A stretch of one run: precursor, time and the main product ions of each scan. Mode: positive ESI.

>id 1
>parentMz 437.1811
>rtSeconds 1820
m_z = 105.071 | I = 40
m_z = 128.954 | I = 46
m_z = 184.077 | I = 44
m_z = 210.185 | I = 33
m_z = 303.117 | I = 100
m_z = 320.935 | I = 40

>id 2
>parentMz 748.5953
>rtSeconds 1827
m_z = 133.981 | I = 7
m_z = 150.138 | I = 6
m_z = 158.964 | I = 10
m_z = 164.005 | I = 6
m_z = 182.140 | I = 7
m_z = 184.074 | I = 100
m_z = 184.180 | I = 7
m_z = 185.079 | I = 13
m_z = 204.093 | I = 8
m_z = 226.951 | I = 6
m_z = 265.262 | I = 7
m_z = 278.006 | I = 7
m_z = 283.026 | I = 8
m_z = 341.311 | I = 7
m_z = 361.274 | I = 5
m_z = 366.128 | I = 6
m_z = 437.186 | I = 5
m_z = 492.363 | I = 7
m_z = 605.550 | I = 5

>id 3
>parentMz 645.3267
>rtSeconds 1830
m_z = 121.019 | I = 34
m_z = 169.049 | I = 36
m_z = 207.107 | I = 36
m_z = 264.265 | I = 39
m_z = 289.893 | I = 32
m_z = 294.939 | I = 37
m_z = 315.106 | I = 100
m_z = 316.107 | I = 27
m_z = 329.151 | I = 30
m_z = 333.121 | I = 24
m_z = 334.120 | I = 32
m_z = 353.235 | I = 90
m_z = 354.238 | I = 61
m_z = 371.163 | I = 34
m_z = 391.307 | I = 30
m_z = 475.207 | I = 39
m_z = 476.220 | I = 22
m_z = 499.291 | I = 98
m_z = 500.301 | I = 56
m_z = 559.296 | I = 32
m_z = 584.381 | I = 32

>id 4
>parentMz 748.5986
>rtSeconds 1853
m_z = 164.007 | I = 11
m_z = 184.073 | I = 100
m_z = 200.952 | I = 6
m_z = 245.233 | I = 5
m_z = 265.245 | I = 5
m_z = 283.025 | I = 11
m_z = 285.219 | I = 5
m_z = 361.261 | I = 5
m_z = 487.359 | I = 6
m_z = 490.348 | I = 5
m_z = 577.542 | I = 6
m_z = 707.456 | I = 6

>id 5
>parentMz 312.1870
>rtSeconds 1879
m_z = 142.067 | I = 7
m_z = 144.043 | I = 10
m_z = 146.061 | I = 6
m_z = 156.079 | I = 9
m_z = 158.063 | I = 10
m_z = 159.067 | I = 41
m_z = 160.075 | I = 13
m_z = 161.051 | I = 8
m_z = 162.052 | I = 10
m_z = 163.064 | I = 7
m_z = 168.085 | I = 7
m_z = 172.077 | I = 11
m_z = 175.063 | I = 16
m_z = 176.065 | I = 6
m_z = 183.065 | I = 12
m_z = 184.078 | I = 100
m_z = 185.080 | I = 29
m_z = 186.096 | I = 7
m_z = 188.072 | I = 8
m_z = 196.076 | I = 13
m_z = 197.079 | I = 14
m_z = 198.088 | I = 15

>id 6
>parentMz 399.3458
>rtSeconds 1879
m_z = 118.054 | I = 7
m_z = 127.114 | I = 7
m_z = 128.958 | I = 5
m_z = 137.127 | I = 6
m_z = 197.075 | I = 5
m_z = 264.265 | I = 5
m_z = 295.902 | I = 6
m_z = 296.293 | I = 100
m_z = 297.298 | I = 37
m_z = 298.303 | I = 14
m_z = 365.253 | I = 6

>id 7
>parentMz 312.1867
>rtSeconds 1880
m_z = 144.049 | I = 9
m_z = 158.057 | I = 17
m_z = 159.068 | I = 38
m_z = 162.055 | I = 18
m_z = 172.078 | I = 39
m_z = 174.056 | I = 14
m_z = 175.063 | I = 13
m_z = 177.073 | I = 11
m_z = 178.889 | I = 11
m_z = 184.076 | I = 100
m_z = 185.081 | I = 18
m_z = 186.086 | I = 14
m_z = 188.070 | I = 15
m_z = 196.075 | I = 30
m_z = 198.093 | I = 20
m_z = 200.107 | I = 9
m_z = 210.090 | I = 13
m_z = 214.084 | I = 11
m_z = 225.124 | I = 9
m_z = 229.052 | I = 14
m_z = 230.114 | I = 10
m_z = 266.938 | I = 10

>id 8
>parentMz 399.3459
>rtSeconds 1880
m_z = 108.054 | I = 6
m_z = 109.106 | I = 11
m_z = 123.119 | I = 7
m_z = 160.122 | I = 8
m_z = 187.152 | I = 7
m_z = 188.042 | I = 6
m_z = 239.234 | I = 7
m_z = 296.295 | I = 100
m_z = 297.297 | I = 29
m_z = 298.302 | I = 5
m_z = 332.189 | I = 6

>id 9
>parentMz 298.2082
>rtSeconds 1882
m_z = 93.039 | I = 5
m_z = 95.089 | I = 4
m_z = 100.072 | I = 4
m_z = 120.046 | I = 4
m_z = 129.069 | I = 5
m_z = 145.054 | I = 5
m_z = 158.060 | I = 7
m_z = 159.067 | I = 100
m_z = 160.073 | I = 14
m_z = 162.907 | I = 4
m_z = 172.075 | I = 65
m_z = 173.082 | I = 24
m_z = 184.082 | I = 7
m_z = 185.083 | I = 9
m_z = 186.090 | I = 10
m_z = 198.092 | I = 7
m_z = 199.101 | I = 10
m_z = 200.109 | I = 4
m_z = 228.148 | I = 4
m_z = 256.174 | I = 5
m_z = 267.007 | I = 4
m_z = 296.283 | I = 4

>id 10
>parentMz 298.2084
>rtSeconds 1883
m_z = 91.055 | I = 3
m_z = 113.065 | I = 3
m_z = 130.065 | I = 8
m_z = 145.051 | I = 10
m_z = 158.061 | I = 7
m_z = 159.068 | I = 100
m_z = 160.075 | I = 25
m_z = 161.083 | I = 5
m_z = 168.086 | I = 4
m_z = 172.076 | I = 88
m_z = 173.084 | I = 23
m_z = 174.087 | I = 4
m_z = 184.078 | I = 10
m_z = 185.083 | I = 4
m_z = 186.091 | I = 10
m_z = 198.093 | I = 8
m_z = 200.105 | I = 5
m_z = 201.116 | I = 4
m_z = 212.105 | I = 3
m_z = 213.117 | I = 3
m_z = 214.127 | I = 4
m_z = 228.136 | I = 7

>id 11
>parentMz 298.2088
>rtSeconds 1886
m_z = 145.052 | I = 2
m_z = 146.059 | I = 2
m_z = 158.059 | I = 3
m_z = 159.068 | I = 100
m_z = 160.072 | I = 16
m_z = 172.076 | I = 95
m_z = 173.082 | I = 20
m_z = 174.085 | I = 2
m_z = 184.077 | I = 5
m_z = 185.082 | I = 5
m_z = 186.090 | I = 9
m_z = 198.091 | I = 4
m_z = 199.097 | I = 5
m_z = 200.106 | I = 5
m_z = 214.123 | I = 3

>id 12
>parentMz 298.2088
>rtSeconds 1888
m_z = 130.065 | I = 3
m_z = 158.060 | I = 5
m_z = 159.068 | I = 100
m_z = 160.074 | I = 17
m_z = 172.076 | I = 85
m_z = 173.082 | I = 28
m_z = 174.085 | I = 2
m_z = 184.074 | I = 4
m_z = 185.083 | I = 3
m_z = 186.091 | I = 14
m_z = 198.092 | I = 6
m_z = 199.098 | I = 5
m_z = 200.105 | I = 3
m_z = 214.123 | I = 5
m_z = 242.154 | I = 2

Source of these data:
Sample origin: Pseudomonas aeruginosa
Instrument: maXis
Preparation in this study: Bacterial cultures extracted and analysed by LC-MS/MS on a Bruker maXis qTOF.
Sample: strain: PAO1; genotype: wild type
Study: Paeruginosa PAO1 - PhzF2 metabolomics
